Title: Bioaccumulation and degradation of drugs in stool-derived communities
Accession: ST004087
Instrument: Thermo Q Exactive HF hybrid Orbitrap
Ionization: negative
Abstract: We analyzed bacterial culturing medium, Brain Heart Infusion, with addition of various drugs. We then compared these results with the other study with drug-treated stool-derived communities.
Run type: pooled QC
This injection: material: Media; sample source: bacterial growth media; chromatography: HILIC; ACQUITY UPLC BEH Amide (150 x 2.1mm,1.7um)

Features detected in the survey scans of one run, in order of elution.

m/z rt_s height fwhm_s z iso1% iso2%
96.780 173 3.1e5 2 - - -
475.131 173 3.1e5 2 - - -
401.168 173 3.0e5 3 - - -
373.221 173 2.4e5 3 - - -
311.038 173 2.3e5 2 - - -
622.221 173 2.0e5 2 - - -
557.258 173 1.9e5 3 - - -
507.157 173 1.8e5 2 - - -
592.211 173 1.8e5 2 - - -
320.146 173 1.8e5 2 - - -
358.174 173 1.8e5 3 - - -
254.034 173 1.5e5 2 - - -
148.043 173 1.5e5 15 - - -
433.194 173 1.1e6 2 1 17 -
149.008 173 5.3e5 6 - - -
419.179 173 4.9e5 3 - - -
745.301 173 3.5e5 2 - - -
575.195 173 3.4e5 2 - - -
276.139 173 3.1e5 3 - - -
396.189 173 2.4e5 3 - - -
395.131 173 2.2e5 3 - - -
416.252 173 2.0e5 3 - - -
453.211 173 1.9e5 3 - - -
304.145 173 1.7e5 2 - - -
665.146 173 1.6e5 3 - - -
89.024 173 1.1e6 21 - - -
304.115 173 8.5e5 2 1 13 -
280.104 173 7.2e5 5 - - -
559.238 173 3.8e5 5 1 22 -
587.268 173 3.7e5 2 - - -
329.147 173 3.5e5 2 - - -
422.178 173 2.8e5 3 - - -
487.216 173 1.6e5 3 - - -
575.233 173 1.4e5 2 - - -
161.056 174 1.3e6 2 - - -
253.131 174 1.3e6 2 - - -
246.110 174 1.0e6 2 - - -
228.064 174 8.7e5 2 - - -
345.215 174 7.9e5 4 1 20 -
473.091 174 6.4e5 2 1 21 -
